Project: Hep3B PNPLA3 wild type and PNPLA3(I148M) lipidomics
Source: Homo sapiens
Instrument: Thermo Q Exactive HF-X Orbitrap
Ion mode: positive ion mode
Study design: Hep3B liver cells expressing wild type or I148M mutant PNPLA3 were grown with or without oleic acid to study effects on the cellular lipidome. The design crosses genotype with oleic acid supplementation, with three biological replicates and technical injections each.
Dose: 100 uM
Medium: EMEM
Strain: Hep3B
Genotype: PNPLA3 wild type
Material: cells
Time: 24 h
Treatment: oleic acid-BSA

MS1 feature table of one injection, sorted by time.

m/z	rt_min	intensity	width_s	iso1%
860.615	11.37	1.6e6	14	-
726.793	11.37	1.4e6	14	-
932.615	11.37	1.3e6	11	-
1791.149	11.39	4.8e6	5	121
909.546	11.39	3.0e6	9	89
1649.085	11.39	2.8e6	6	97
341.305	11.39	2.3e6	6	-
1774.123	11.39	2.1e6	4	-
583.324	11.39	1.1e6	5	-
772.777	11.40	2.8e6	8	-
214.430	11.40	2.7e6	6	-
778.537	11.40	2.6e6	14	61
580.528	11.41	1.5e6	8	-
339.289	11.43	1.9e6	18	-
802.606	11.43	1.6e6	27	-
1675.096	11.43	1.5e6	6	108
302.787	11.43	1.2e6	9	-
773.792	11.43	9.0e5	7	-
1515.062	11.44	5.1e6	8	58
760.375	11.44	2.9e6	9	-
850.559	11.44	2.1e6	16	-
758.959	11.44	1.5e6	7	-
1679.109	11.44	1.5e6	5	117
1671.143	11.44	1.3e6	5	75
1554.068	11.46	4.5e6	6	85
1507.092	11.46	3.1e6	7	105
214.426	11.46	3.1e6	4	-
1481.077	11.46	1.2e6	10	-
758.720	11.46	1.0e6	13	-
930.606	11.47	7.3e6	6	55
1550.116	11.47	5.9e6	11	97
1483.057	11.47	3.4e6	8	-
1546.098	11.47	1.6e6	11	-
653.549	11.49	6.3e6	7	56
1542.152	11.49	6.1e6	12	105
913.579	11.49	2.8e6	6	-
1558.086	11.49	2.6e6	7	128
810.525	11.49	1.5e6	8	-
736.585	11.49	1.2e6	5	-
1592.164	11.49	1.2e6	15	-
771.514	11.50	2.4e6	8	48
1534.105	11.52	2.2e6	9	54
652.538	11.52	2.1e6	8	-
1576.128	11.52	1.8e6	14	86
1541.077	11.52	1.8e6	4	-
1547.102	11.52	1.7e6	8	-
753.490	11.52	1.7e6	14	-
731.540	11.52	7.7e5	8	-
575.503	11.53	7.8e6	11	36
778.198	11.53	2.9e6	11	-
1475.086	11.53	2.5e6	13	45
1572.113	11.53	1.1e6	11	96
1448.057	11.53	1.0e6	5	-
791.048	11.55	3.1e6	11	-
1509.080	11.55	2.0e6	16	56
790.580	11.55	2.0e6	11	-
779.189	11.55	1.7e6	11	-
738.504	11.55	1.6e6	7	-
1504.056	11.55	1.6e6	7	-
792.066	11.55	1.5e6	12	-
796.524	11.55	1.4e6	19	-
538.519	11.55	8.4e5	8	-
723.510	11.56	3.9e6	11	48
1569.168	11.56	3.0e6	10	40
863.563	11.56	1.1e6	8	-
707.491	11.56	8.3e5	14	-
739.651	11.56	8.1e5	14	-
770.570	11.58	4.4e6	12	58
880.589	11.58	3.7e6	6	42
784.500	11.58	3.5e6	16	51
784.517	11.58	2.9e6	10	-
731.604	11.58	2.2e6	11	-
1502.107	11.58	1.7e6	13	-
822.540	11.58	1.7e6	8	43
668.617	11.58	9.4e5	8	-
784.741	11.58	7.8e5	4	-
784.651	11.59	4.2e6	11	-
828.622	11.59	1.7e6	14	68
1571.106	11.59	1.2e6	11	-
1531.073	11.59	1.0e6	9	-
1458.053	11.59	9.6e5	6	135
1587.082	11.61	1.6e6	6	128
1596.119	11.61	1.2e6	9	111
1505.058	11.61	1.2e6	13	-
512.415	11.61	7.4e5	19	-
797.530	11.62	2.2e6	10	76
282.279	11.62	1.5e6	12	-
1574.066	11.62	1.2e6	8	76
1600.079	11.62	1.2e6	6	84
1560.127	11.62	1.1e6	5	-
850.490	11.62	7.9e5	8	-
1554.072	11.64	5.2e6	7	114
834.527	11.64	3.4e6	12	50
1624.079	11.64	3.3e6	6	65
846.599	11.64	1.3e6	10	69
1517.066	11.64	1.3e6	3	55
736.657	11.64	1.1e6	7	-
1570.094	11.64	1.1e6	9	-
748.492	11.64	8.8e5	6	-
805.814	11.64	7.8e5	5	-
628.507	11.64	6.1e5	9	-
729.660	11.64	5.9e5	3	-
1484.067	11.65	3.2e6	7	95
1578.069	11.65	1.4e6	9	94
564.535	11.65	1.2e6	11	-
1528.129	11.65	1.2e6	7	-
762.586	11.65	1.1e6	12	-
820.584	11.66	5.3e6	11	51
656.524	11.66	2.1e6	9	48
864.571	11.66	1.4e6	17	-
1580.084	11.68	1.5e6	7	83
657.592	11.68	9.2e5	11	-
666.601	11.68	6.1e5	3	-
653.549	11.69	2.6e6	14	-
1650.094	11.69	1.3e6	9	85
1462.084	11.69	8.3e5	6	-
628.498	11.69	8.1e5	15	-
728.522	11.71	2.2e6	8	51
1496.147	11.71	1.6e6	7	-
860.540	11.71	1.3e6	10	-
770.508	11.71	1.1e6	10	-
799.548	11.72	1.4e6	9	-
1504.131	11.72	9.9e5	12	-
1487.079	11.72	7.8e5	7	-
246.101	11.72	7.6e5	7	-
688.520	11.72	7.2e5	16	-
774.543	11.75	5.8e6	10	-
816.574	11.75	5.0e6	6	56
690.542	11.75	1.9e6	17	50
658.509	11.75	1.5e6	50	36
1478.115	11.75	9.9e5	10	72
1507.224	11.76	6.4e6	11	50
804.553	11.76	4.9e6	7	38
1473.157	11.76	2.0e6	7	75
1485.160	11.76	1.7e6	10	80
797.650	11.76	1.6e6	15	-
1565.143	11.76	1.3e6	12	118
615.534	11.76	1.1e6	4	-
892.589	11.76	1.1e6	5	-
1558.104	11.76	6.4e5	6	-
302.787	11.76	5.7e5	7	-
1511.176	11.78	3.0e6	11	81
759.701	11.78	2.7e6	11	-
764.600	11.80	1.2e6	8	-
791.050	11.80	9.9e5	11	-
1592.166	11.80	8.6e5	12	-
1528.202	11.80	8.2e5	6	-
1506.220	11.81	7.1e6	11	-
753.532	11.81	5.7e6	15	-
1499.175	11.81	3.7e6	12	100
791.571	11.81	3.0e6	14	-
751.599	11.81	2.0e6	11	-
753.510	11.81	1.8e6	6	-
753.739	11.81	1.3e6	10	-
1505.131	11.81	1.2e6	11	-
1561.187	11.81	1.0e6	11	-
1532.152	11.81	1.0e6	11	101
798.654	11.81	9.3e5	12	-
703.656	11.81	6.6e5	9	-
826.559	11.82	3.8e6	16	43
1537.192	11.82	3.5e6	14	83
753.716	11.82	2.2e6	12	-
690.507	11.82	1.2e6	8	-
1505.219	11.82	1.0e6	7	-
843.583	11.84	1.0e6	8	-
520.508	11.84	8.8e5	5	-
856.581	11.84	8.3e5	25	-
538.519	11.84	8.2e5	5	-
1530.149	11.85	1.8e6	12	101
752.575	11.85	1.2e6	11	-
740.638	11.85	9.9e5	11	-
837.610	11.85	9.5e5	11	-
313.273	11.85	6.9e5	10	-
1052.709	11.87	3.8e6	7	61
831.569	11.87	1.2e6	19	-
1493.132	11.87	9.9e5	8	-
1562.192	11.88	9.3e5	7	121
823.541	11.88	7.0e5	8	-
853.577	11.88	5.8e5	15	-
570.546	11.90	1.9e6	10	48
830.566	11.91	2.1e6	22	-
1492.129	11.91	8.9e5	17	-
1497.149	11.91	8.8e5	8	-
1527.117	11.91	8.6e5	11	-
302.791	11.91	6.7e5	18	-
1495.144	11.93	1.8e6	11	-
710.559	11.93	1.7e6	8	-
1556.164	11.93	1.2e6	16	96
852.573	11.93	1.1e6	10	-
750.580	11.93	1.0e6	19	-
685.203	11.93	9.9e5	23	-
861.620	11.93	9.4e5	13	-
825.560	11.93	7.7e5	7	-
339.289	11.94	7.5e6	9	30
341.305	11.94	4.0e6	8	23
601.518	11.94	3.3e6	9	50
743.604	11.94	1.5e6	10	-
684.202	11.94	1.2e6	23	-
1488.101	11.94	9.2e5	7	119
1525.192	11.94	8.1e5	16	98
657.591	11.94	7.9e5	10	-
794.593	11.96	3.3e6	10	50
777.562	11.96	1.9e6	7	-
819.608	11.96	1.6e6	21	-
591.534	11.96	1.5e6	7	-
807.636	11.96	1.2e6	13	-
765.526	11.96	7.5e5	13	-
617.550	11.96	6.1e5	9	-
367.320	11.97	5.1e6	8	23
803.578	11.97	2.8e6	7	46
563.503	11.97	1.3e6	10	42
1512.096	11.97	1.2e6	8	99
1553.130	11.97	1.0e6	16	-
820.607	11.98	7.6e6	10	46
813.609	11.98	4.1e6	19	21
1519.144	11.98	2.3e6	10	90
1550.115	11.98	1.6e6	4	-
1508.068	11.98	1.5e6	6	74
1655.111	11.98	1.2e6	5	72
1577.132	11.98	1.0e6	11	-
1526.111	11.98	9.5e5	18	-
703.540	12.00	5.9e5	30	-
625.519	12.01	6.2e6	9	38
1532.066	12.01	1.6e6	7	84
767.576	12.03	3.0e6	17	-
818.605	12.03	2.6e6	26	-
911.562	12.03	2.2e6	8	48
1534.081	12.03	2.1e6	7	82
214.426	12.03	1.9e6	22	-
930.606	12.03	1.6e6	7	76
1539.115	12.03	1.4e6	10	97
1576.130	12.03	1.3e6	10	-
1522.162	12.03	9.5e5	16	-
632.524	12.03	5.8e5	12	-
832.582	12.04	6.5e6	33	-
818.567	12.04	2.2e6	11	52
702.536	12.04	1.3e6	50	-
1578.144	12.04	1.2e6	8	56
1558.082	12.04	6.9e5	5	113
654.553	12.04	6.6e5	10	-
1515.117	12.06	1.4e6	13	68
810.530	12.06	1.1e6	22	-
848.554	12.06	7.7e5	21	-
1554.141	12.06	5.9e5	8	-
627.534	12.07	6.1e6	9	41
822.600	12.07	5.6e6	20	-
790.535	12.07	3.2e6	10	46
589.519	12.07	2.2e6	7	38
651.534	12.07	1.1e6	14	45
1552.126	12.07	1.0e6	17	-
692.558	12.09	3.8e6	20	-
666.601	12.09	9.1e5	33	-
1499.085	12.09	8.1e5	4	111
724.527	12.10	7.6e6	8	43
850.559	12.10	8.3e5	23	-
246.101	12.10	8.1e5	38	-
816.622	12.10	6.1e5	4	-
752.521	12.10	6.0e5	10	-
1564.122	12.10	5.4e5	10	113
792.589	12.11	5.9e6	20	54
833.586	12.11	3.6e6	34	-
823.603	12.11	2.8e6	18	33
1313.105	12.11	1.0e6	9	81
713.655	12.13	2.9e6	10	61
1124.976	12.13	1.7e6	9	-
582.509	12.13	9.0e5	21	-
804.551	12.13	6.6e5	28	-
766.345	12.13	6.5e5	16	-
778.900	12.13	6.5e5	18	-
716.558	12.14	5.5e6	20	41
570.457	12.14	1.8e6	52	-
1522.078	12.14	1.2e6	5	69
1501.099	12.14	5.9e5	9	-
1126.984	12.14	5.6e5	9	-
1507.141	12.14	5.6e5	5	-
1113.987	12.14	5.4e5	5	88
502.498	12.16	3.9e6	8	39
613.519	12.16	3.6e6	8	50
576.475	12.16	3.5e6	7	37
693.562	12.16	1.7e6	18	-
1306.064	12.16	1.1e6	8	74
1082.038	12.16	7.9e5	3	72
848.618	12.16	6.9e5	19	-
695.645	12.16	6.4e5	8	-
639.534	12.16	6.4e5	10	-
1508.065	12.16	6.3e5	4	-
1370.095	12.16	6.1e5	8	86
1344.079	12.16	5.4e5	8	103
264.268	12.17	4.6e6	8	20
1076.032	12.17	2.6e6	5	59
668.617	12.17	1.3e6	22	51
282.279	12.17	1.2e6	10	-
628.499	12.17	1.0e6	27	-
890.656	12.17	1.0e6	6	51
1078.724	12.17	7.2e5	9	-
582.556	12.19	4.2e6	8	31
1332.078	12.19	8.2e5	8	77
565.518	12.19	7.6e5	7	-
1292.050	12.19	6.8e5	6	85
1125.980	12.20	1.3e6	10	-
864.573	12.20	9.5e5	9	59
688.520	12.20	8.4e5	34	53
687.631	12.22	1.2e6	37	-
644.494	12.22	1.2e6	25	-
693.686	12.22	8.6e5	6	38
526.519	12.22	5.7e5	6	-
776.544	12.23	4.8e6	12	43
641.550	12.23	1.8e6	6	38
658.540	12.23	1.8e6	7	38
482.405	12.23	1.3e6	32	-
704.631	12.23	5.9e5	24	-
918.606	12.25	2.7e6	6	52
663.495	12.25	9.4e5	6	43
802.561	12.25	7.1e5	15	-
452.394	12.25	6.6e5	22	-
679.470	12.25	5.7e5	6	-
840.571	12.26	2.0e6	15	-
683.608	12.26	1.6e6	34	-
886.631	12.26	1.5e6	13	-
587.464	12.26	1.3e6	14	-
724.605	12.26	1.1e6	21	-
901.578	12.26	7.5e5	8	52
311.258	12.26	6.2e5	19	-
852.508	12.26	5.3e5	12	48
682.653	12.27	3.0e6	27	-
837.546	12.27	1.7e6	15	-
665.598	12.27	1.7e6	26	-
719.609	12.27	1.3e6	10	49
778.551	12.27	7.1e5	10	-
591.534	12.29	1.9e6	16	56
667.613	12.29	1.9e6	30	-
274.274	12.29	1.7e6	27	-
526.431	12.29	1.6e6	64	-
746.653	12.29	9.9e5	20	-
718.646	12.29	9.5e5	34	-
483.408	12.29	5.3e5	16	-
723.601	12.30	1.9e6	23	-
666.658	12.30	1.1e6	40	-
887.635	12.30	8.6e5	13	25
438.378	12.30	7.6e5	25	-
561.448	12.30	7.3e5	6	40
313.321	12.30	6.5e5	20	-
800.607	12.32	2.3e6	13	-
844.584	12.32	1.9e6	7	49
729.660	12.32	1.5e6	14	30
702.651	12.32	1.3e6	30	-
600.467	12.32	1.1e6	56	-
657.593	12.32	1.1e6	24	62
742.574	12.32	9.7e5	18	-
672.525	12.32	8.3e5	15	43
681.650	12.33	5.1e6	34	-
745.656	12.33	2.2e6	14	-
699.603	12.33	1.1e6	26	-
540.447	12.33	1.0e6	36	-
833.653	12.33	9.4e5	11	39
608.525	12.33	7.2e5	9	-
588.468	12.33	6.4e5	7	-
629.454	12.33	6.3e5	5	-
707.604	12.35	1.3e6	20	-
613.480	12.35	1.1e6	7	-
684.611	12.35	9.1e5	35	-
821.584	12.35	6.8e5	8	-
683.657	12.35	6.3e5	31	-
707.490	12.35	6.0e5	15	-
468.389	12.35	5.4e5	29	-
614.483	12.38	1.8e6	34	-
556.441	12.38	1.0e6	59	-
496.420	12.38	8.5e5	58	41
577.519	12.39	2.4e6	12	41
665.655	12.39	1.9e6	32	-
584.473	12.39	1.1e6	35	-
227.070	12.39	1.1e6	62	-
637.480	12.39	5.8e5	5	-
586.517	12.41	2.1e6	5	32
743.577	12.41	6.9e5	12	-
790.575	12.41	6.8e5	7	-
858.597	12.42	3.5e6	5	56
882.598	12.42	1.9e6	5	49
512.415	12.42	9.4e5	38	-
615.487	12.42	7.7e5	33	-
856.581	12.44	3.6e6	5	43
564.535	12.44	3.3e6	7	42
820.622	12.44	1.1e6	3	-
780.589	12.44	6.6e5	4	-
752.562	12.44	6.5e5	4	-
655.565	12.46	3.5e6	5	40
772.526	12.46	2.6e6	4	62
932.623	12.47	5.6e6	4	45
728.785	12.47	5.1e6	6	-
740.423	12.47	4.8e6	6	-
546.524	12.47	3.6e6	8	43
757.620	12.47	2.8e6	8	44
744.588	12.47	2.3e6	8	-
1568.156	12.47	2.2e6	5	82
729.776	12.47	2.2e6	6	-
741.439	12.47	2.1e6	6	-
915.595	12.47	1.6e6	4	-
745.556	12.47	9.1e5	5	-
1570.173	12.48	3.0e6	6	90
1465.168	12.48	2.1e6	3	-
